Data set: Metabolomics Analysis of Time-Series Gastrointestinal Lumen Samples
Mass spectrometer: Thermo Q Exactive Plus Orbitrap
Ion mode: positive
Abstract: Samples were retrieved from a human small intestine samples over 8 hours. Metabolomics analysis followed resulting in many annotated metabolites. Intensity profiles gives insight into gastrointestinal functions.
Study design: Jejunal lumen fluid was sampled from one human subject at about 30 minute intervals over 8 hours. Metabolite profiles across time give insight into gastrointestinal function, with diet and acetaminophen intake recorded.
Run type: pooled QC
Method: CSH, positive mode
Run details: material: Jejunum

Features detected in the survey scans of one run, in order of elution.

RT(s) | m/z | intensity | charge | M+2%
109 | 307.2280 | 2.3e5 | - | -
109 | 590.2983 | 2.0e5 | - | -
109 | 510.5713 | 1.9e5 | 1 | -
110 | 214.1022 | 8.6e5 | - | -
110 | 214.1474 | 5.3e5 | - | -
110 | 477.3555 | 2.3e5 | - | -
110 | 214.1095 | 2.3e5 | - | -
111 | 468.3106 | 5.6e5 | 1 | -
111 | 372.3487 | 2.8e5 | - | -
111 | 326.3795 | 9.8e5 | 1 | -
111 | 214.0309 | 4.4e5 | - | -
111 | 560.4177 | 2.2e5 | 1 | -
112 | 368.3174 | 6.2e5 | 1 | -
112 | 340.2860 | 5.9e5 | 1 | -
112 | 214.1453 | 4.4e5 | - | -
112 | 500.3968 | 2.9e5 | 1 | -
112 | 456.3702 | 1.0e6 | 1 | -
112 | 516.3916 | 6.1e5 | 1 | -
112 | 351.2520 | 4.7e5 | 1 | -
112 | 345.2415 | 4.4e5 | 1 | -
112 | 389.2679 | 3.8e5 | 1 | -
112 | 453.3818 | 2.1e5 | - | -
112 | 454.3909 | 1.8e5 | 1 | -
113 | 411.3118 | 3.4e5 | - | -
113 | 508.3785 | 4.8e5 | 1 | -
113 | 357.3015 | 3.9e5 | 1 | -
114 | 541.3372 | 1.0e6 | 1 | 7
114 | 536.3818 | 9.6e5 | 1 | 6
114 | 464.3154 | 2.4e5 | 1 | -
114 | 433.2945 | 2.2e5 | 1 | -
114 | 564.4131 | 2.1e5 | - | -
114 | 600.4709 | 1.7e5 | 1 | -
114 | 214.1062 | 3.6e5 | - | -
114 | 309.2438 | 3.0e5 | 1 | -
114 | 214.0713 | 2.4e5 | - | -
114 | 135.0810 | 1.8e5 | - | -
114 | 188.0552 | 1.6e5 | - | -
115 | 556.4442 | 2.5e5 | 1 | -
115 | 214.0809 | 7.7e5 | - | -
115 | 342.3380 | 2.4e5 | - | -
115 | 141.1392 | 1.6e5 | - | -
116 | 512.4172 | 3.0e5 | 1 | -
116 | 468.3914 | 2.7e5 | 1 | -
116 | 425.2680 | 1.6e5 | - | -
117 | 424.3649 | 3.3e5 | 1 | -
117 | 220.9353 | 3.2e5 | - | -
117 | 536.3734 | 2.1e5 | - | -
117 | 275.2593 | 2.1e5 | - | -
117 | 320.3175 | 1.5e5 | - | -
117 | 356.9108 | 2.7e5 | - | -
117 | 380.3387 | 2.2e5 | 1 | -
117 | 336.3122 | 2.2e5 | - | -
117 | 441.3815 | 1.8e5 | 1 | -
117 | 216.9237 | 1.6e5 | - | -
118 | 530.3499 | 5.0e5 | 1 | -
118 | 502.3183 | 2.5e5 | 1 | -
118 | 345.2414 | 2.6e5 | - | -
118 | 278.8944 | 2.2e5 | - | -
118 | 329.2701 | 1.7e5 | - | -
119 | 367.2261 | 2.4e5 | 1 | -
120 | 415.3911 | 2.1e5 | - | -
121 | 425.2679 | 5.8e5 | 1 | -
121 | 226.9523 | 4.0e5 | - | -
122 | 420.3126 | 2.2e5 | 1 | -
122 | 536.3818 | 3.4e5 | 1 | -
122 | 546.3553 | 2.0e5 | 1 | -
123 | 214.0306 | 4.4e5 | - | -
123 | 541.3370 | 2.8e5 | - | -
123 | 360.3641 | 2.1e5 | 1 | -
123 | 214.0747 | 3.8e5 | - | -
124 | 352.3224 | 2.1e5 | - | -
124 | 135.1021 | 4.7e5 | - | -
125 | 644.3802 | 2.7e5 | 1 | -
125 | 198.1790 | 1.7e5 | - | -
125 | 339.2519 | 1.5e5 | - | -
126 | 368.3538 | 6.5e5 | 1 | -
126 | 393.2418 | 6.1e5 | 1 | -
126 | 403.3546 | 3.4e5 | 1 | -
126 | 288.9232 | 6.4e5 | - | -
126 | 144.9828 | 2.1e5 | - | -
126 | 482.3263 | 1.8e5 | 1 | -
127 | 762.6092 | 1.3e6 | 1 | 14
127 | 214.1000 | 8.7e5 | - | -
127 | 263.2382 | 6.7e5 | 1 | -
127 | 439.2383 | 4.3e5 | 1 | -
127 | 214.1447 | 3.8e5 | - | -
127 | 738.5353 | 3.3e5 | - | -
127 | 575.2140 | 2.9e5 | 1 | -
127 | 761.6154 | 2.5e5 | - | -
127 | 734.5776 | 2.3e5 | 1 | -
127 | 400.3437 | 2.0e5 | - | -
127 | 445.2559 | 1.9e5 | - | -
127 | 196.1806 | 1.9e5 | - | -
127 | 372.3122 | 8.1e5 | 1 | -
127 | 337.2750 | 5.1e5 | 1 | -
127 | 507.2262 | 4.6e5 | 1 | -
127 | 245.2276 | 1.7e5 | - | -
128 | 139.1235 | 6.2e5 | - | -
128 | 214.1508 | 3.6e5 | - | -
129 | 396.3125 | 2.0e5 | - | -
129 | 417.2418 | 2.3e5 | - | -
131 | 403.3546 | 4.6e5 | 1 | -
131 | 300.2910 | 2.4e5 | - | -
132 | 214.1478 | 5.3e5 | - | -
132 | 550.3891 | 2.1e5 | 1 | -
132 | 407.2703 | 1.8e5 | - | -
132 | 492.3544 | 5.5e5 | 1 | -
132 | 469.2786 | 3.9e5 | - | -
133 | 562.3295 | 7.0e5 | 1 | -
133 | 464.3240 | 3.4e5 | 1 | -
133 | 750.3187 | 1.9e5 | - | -
133 | 506.3619 | 1.7e5 | - | -
133 | 214.0359 | 4.5e5 | - | -
133 | 1069.7221 | 4.3e5 | 1 | -
133 | 608.3254 | 3.1e5 | 1 | -
133 | 808.0385 | 3.0e5 | 2 | -
133 | 142.0044 | 2.9e5 | - | -
133 | 136.5862 | 2.4e5 | - | -
133 | 184.0743 | 1.6e5 | - | -
133 | 525.1621 | 1.6e5 | - | -
134 | 263.2381 | 1.3e6 | 1 | -
134 | 614.3430 | 1.3e6 | 1 | 5
134 | 762.6093 | 1.0e6 | 1 | 8
134 | 131.3414 | 6.2e5 | - | -
134 | 1047.7407 | 5.7e5 | 1 | -
134 | 337.2748 | 5.4e5 | 1 | -
134 | 442.3545 | 5.3e5 | 1 | -
134 | 131.3446 | 4.2e5 | - | -
134 | 604.3134 | 4.1e5 | 1 | 43
134 | 445.2553 | 4.0e5 | 1 | -
134 | 214.1449 | 4.0e5 | - | -
134 | 245.2276 | 3.7e5 | - | -
134 | 682.3315 | 3.5e5 | 1 | -
134 | 543.3472 | 3.3e5 | 2 | -
134 | 734.5765 | 3.1e5 | - | -
134 | 554.3390 | 2.6e5 | - | -
134 | 676.3127 | 2.1e5 | - | -
134 | 521.0726 | 1.8e5 | - | -
134 | 507.3642 | 1.7e5 | - | -
134 | 527.7045 | 1.7e5 | - | -
134 | 739.5330 | 7.0e5 | 1 | -
134 | 135.1021 | 5.6e5 | - | -
134 | 439.2383 | 3.4e5 | - | -
134 | 429.3343 | 3.0e5 | - | -
134 | 333.2412 | 3.0e5 | - | -
134 | 507.2269 | 2.9e5 | - | -
134 | 486.3804 | 2.4e5 | 1 | -
134 | 761.6121 | 2.3e5 | - | -
134 | 446.3289 | 2.2e5 | - | -
134 | 738.5353 | 1.8e5 | - | -
134 | 575.2129 | 1.7e5 | - | -
134 | 502.3756 | 1.6e5 | - | -
135 | 398.3280 | 5.8e5 | 1 | -
135 | 451.3157 | 5.2e5 | 1 | -
135 | 474.3926 | 4.3e5 | 1 | -
135 | 400.3436 | 4.1e5 | 1 | -
135 | 761.5141 | 2.8e5 | 1 | -
135 | 198.1775 | 2.6e5 | - | -
135 | 426.3594 | 2.3e5 | - | -
135 | 228.1969 | 1.7e5 | - | -
136 | 393.2419 | 3.3e5 | - | -
136 | 360.3639 | 9.7e5 | 1 | -
136 | 279.2332 | 3.4e5 | - | -
136 | 398.3642 | 3.1e5 | - | -
137 | 317.1800 | 1.8e5 | - | -
137 | 196.1809 | 1.6e5 | - | -
137 | 526.2902 | 4.9e5 | 1 | -
137 | 236.1685 | 2.9e5 | - | -
137 | 385.1675 | 2.5e5 | - | -
137 | 504.3080 | 6.9e5 | 1 | -
137 | 453.1554 | 2.3e5 | - | -
137 | 521.1431 | 1.8e5 | - | -
138 | 614.4862 | 2.0e5 | 1 | -
139 | 135.1021 | 4.8e5 | - | -
139 | 570.4599 | 2.2e5 | - | -
139 | 196.1795 | 1.8e5 | - | -
140 | 358.3693 | 2.4e5 | 1 | -
140 | 526.4334 | 2.3e5 | 1 | -
141 | 403.3546 | 8.5e5 | 1 | -
141 | 482.4069 | 2.0e5 | 1 | -
141 | 200.1653 | 1.8e5 | - | -
141 | 380.2786 | 1.6e5 | - | -
142 | 492.3552 | 3.8e5 | 1 | -
142 | 464.3237 | 3.1e5 | 1 | -
142 | 469.2793 | 1.9e5 | - | -
142 | 650.4421 | 3.5e5 | 1 | -
142 | 438.3807 | 1.9e5 | 1 | -
142 | 135.1021 | 5.3e5 | - | -
143 | 451.3160 | 5.7e5 | 1 | -
143 | 429.3342 | 2.3e5 | 1 | -
143 | 474.3922 | 2.3e5 | 1 | -
143 | 550.3891 | 1.1e6 | 1 | 7
143 | 214.0318 | 5.1e5 | - | -
144 | 428.3752 | 7.3e5 | 1 | -
144 | 326.3067 | 5.5e5 | 1 | -
144 | 256.2644 | 3.8e5 | - | -
145 | 139.1235 | 6.3e5 | 1 | -
145 | 369.3854 | 5.9e5 | 1 | -
145 | 365.2678 | 3.8e5 | 1 | -
145 | 214.1130 | 2.0e5 | - | -
